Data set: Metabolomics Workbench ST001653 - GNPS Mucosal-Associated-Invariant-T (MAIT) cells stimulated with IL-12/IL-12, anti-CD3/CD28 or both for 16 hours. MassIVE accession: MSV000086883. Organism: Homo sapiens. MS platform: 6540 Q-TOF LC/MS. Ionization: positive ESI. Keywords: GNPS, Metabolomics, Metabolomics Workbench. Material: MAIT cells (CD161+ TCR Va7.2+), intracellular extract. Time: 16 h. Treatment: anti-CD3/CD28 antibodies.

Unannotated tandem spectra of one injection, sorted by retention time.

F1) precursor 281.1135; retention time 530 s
(70.0653, 100),(83.0586, 74),(136.0608, 24),(152.0517, 38),(200.0797, 67),(200.8601, 30),(200.9360, 41),(202.1033, 20),(221.0850, 55),(238.1167, 29)

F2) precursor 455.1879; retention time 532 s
(80.9482, 49),(82.9441, 67),(209.1630, 40),(249.7858, 35),(362.7952, 17),(406.8217, 28),(410.7904, 20),(420.2211, 32),(452.2092, 44),(455.1856, 100)

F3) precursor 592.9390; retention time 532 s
(164.0549, 48),(427.3093, 38),(470.8188, 42),(494.2327, 69),(527.1077, 88),(537.7162, 67),(552.2545, 39),(557.8577, 31),(559.9456, 100),(560.9202, 49)

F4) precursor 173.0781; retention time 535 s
(72.9353, 42),(85.0637, 65),(92.8984, 67),(96.9610, 100),(100.9314, 38),(101.9383, 22),(102.9414, 49),(116.1068, 31),(122.9556, 53),(133.9256, 85)

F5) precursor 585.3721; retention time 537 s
(184.1684, 20),(184.1882, 15),(185.1689, 8),(202.1096, 10),(284.1846, 22),(285.1766, 9),(446.7673, 9),(475.8476, 7),(531.0372, 14),(585.3712, 100)

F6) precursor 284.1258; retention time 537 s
(76.9270, 100),(80.9486, 79),(84.9590, 23),(113.9613, 51),(114.9183, 25),(126.0527, 81),(164.8717, 61),(169.0070, 93),(238.8841, 48),(239.8873, 27)

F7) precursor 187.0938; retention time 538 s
(85.0282, 73),(85.0510, 26),(86.9548, 24),(100.9537, 47),(101.9645, 56),(107.0320, 45),(111.0452, 100),(118.0622, 57),(134.0944, 98),(183.1878, 15)

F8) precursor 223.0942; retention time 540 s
(93.9753, 73),(97.9454, 66),(123.0139, 79),(134.0938, 45),(134.9099, 100),(140.8920, 56),(149.0238, 83),(153.9124, 60),(166.9936, 51),(174.8769, 37)

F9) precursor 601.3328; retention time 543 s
(136.0606, 68),(310.1700, 83),(390.9425, 39),(407.2260, 100),(473.7586, 40),(523.3582, 30),(531.4931, 55),(552.2423, 90),(555.7361, 57),(564.8383, 87)

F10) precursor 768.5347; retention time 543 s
(106.9505, 75),(322.1345, 59),(628.9781, 45),(641.0727, 100),(659.6479, 49),(672.6531, 51),(680.2314, 58),(733.4903, 52),(748.9381, 76),(768.5312, 68)

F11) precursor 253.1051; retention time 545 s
(89.0596, 100),(123.0539, 32),(133.0835, 62),(148.0726, 56),(151.9208, 27),(168.9890, 55),(178.9430, 21),(196.1341, 40),(231.1318, 22),(236.9897, 10)

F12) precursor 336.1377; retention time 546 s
(80.9474, 100),(99.0435, 18),(172.8630, 62),(209.0756, 84),(209.1405, 8),(254.0076, 9),(300.8928, 34),(300.9273, 6),(305.1423, 24),(308.6643, 13)

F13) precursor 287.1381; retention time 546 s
(90.9032, 26),(90.9135, 17),(113.0699, 83),(114.0616, 52),(123.0800, 43),(158.0792, 49),(172.8592, 100),(177.0656, 25),(204.8814, 15),(251.0389, 16)

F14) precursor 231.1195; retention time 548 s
(84.9587, 12),(116.0687, 15),(135.8712, 24),(137.9645, 24),(151.0375, 25),(156.9573, 24),(199.0883, 43),(209.8712, 19),(216.1569, 21),(231.1219, 100)

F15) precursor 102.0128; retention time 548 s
(60.9860, 100),(61.0469, 4),(62.9811, 54),(63.0141, 2),(77.0358, 5)

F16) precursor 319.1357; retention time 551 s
(84.0794, 57),(96.9952, 54),(160.9280, 44),(164.9864, 68),(197.8723, 45),(224.0008, 74),(240.8190, 87),(277.0916, 37),(303.1371, 100),(304.1599, 58)

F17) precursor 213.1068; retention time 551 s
(67.0528, 98),(67.0882, 6),(72.0818, 54),(84.9607, 100),(101.9402, 27),(105.0302, 62),(128.9606, 41),(128.9973, 5),(182.9372, 30),(213.1044, 27)

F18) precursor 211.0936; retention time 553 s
(81.9489, 25),(82.9502, 78),(84.9599, 100),(94.9662, 62),(107.0745, 27),(120.9494, 47),(151.0049, 42),(152.9760, 74),(154.0752, 61),(192.9896, 79)

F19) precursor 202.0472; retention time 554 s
(84.0793, 36),(86.0970, 30),(102.0899, 100),(109.0658, 27),(113.1153, 33),(122.0728, 17),(122.9689, 13),(124.1104, 47),(134.9372, 17),(147.0895, 28)

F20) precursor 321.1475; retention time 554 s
(62.9808, 55),(116.1059, 42),(128.0779, 93),(145.0159, 44),(179.0760, 73),(189.0423, 100),(234.0705, 81),(248.9315, 59),(277.0928, 89),(277.1110, 65)

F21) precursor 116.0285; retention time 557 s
(62.5703, 15),(73.3873, 11),(75.0017, 100),(75.1713, 8),(94.3306, 44)

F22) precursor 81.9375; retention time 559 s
(72.9379, 10),(81.9388, 100)

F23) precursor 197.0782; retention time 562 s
(84.9600, 38),(96.9594, 99),(100.0732, 26),(113.9644, 82),(117.9786, 100),(121.0618, 42),(124.0826, 20),(180.9166, 24),(181.1125, 44),(182.1525, 23)

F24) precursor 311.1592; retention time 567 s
(123.1134, 29),(137.9643, 31),(143.0872, 36),(204.9026, 32),(205.0988, 49),(213.0919, 100),(214.0842, 44),(266.1708, 30),(295.1459, 53),(311.1575, 44)

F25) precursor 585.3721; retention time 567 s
(102.0899, 6),(435.2269, 10),(442.8886, 8),(485.3545, 8),(487.9550, 9),(495.8410, 25),(496.7324, 6),(503.6506, 10),(545.9448, 6),(585.3694, 100)

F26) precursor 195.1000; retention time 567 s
(60.0452, 20),(92.8582, 12),(93.9741, 10),(104.9551, 23),(120.9519, 51),(136.8896, 100),(136.9354, 5),(175.1208, 16),(192.0952, 9)

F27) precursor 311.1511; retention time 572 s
(69.0435, 37),(128.1029, 39),(151.0605, 43),(187.0531, 28),(197.8647, 41),(202.1069, 34),(221.9689, 48),(251.9047, 22),(252.9085, 50),(293.1349, 100)

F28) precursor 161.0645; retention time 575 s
(70.0655, 34),(73.0129, 100),(73.0474, 6),(81.0559, 74),(100.9918, 80),(128.9342, 9),(145.0198, 28),(145.0566, 3),(145.9043, 9)

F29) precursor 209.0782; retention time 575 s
(73.0517, 93),(80.0571, 96),(89.0591, 19),(93.9693, 56),(118.9201, 95),(122.9705, 71),(138.9617, 70),(152.9775, 19),(165.0772, 72),(169.0155, 100)

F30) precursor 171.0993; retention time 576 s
(83.9280, 22),(83.9452, 3),(90.9020, 100),(96.9597, 69),(100.9339, 27),(101.9391, 65),(109.0612, 24),(131.9281, 19)
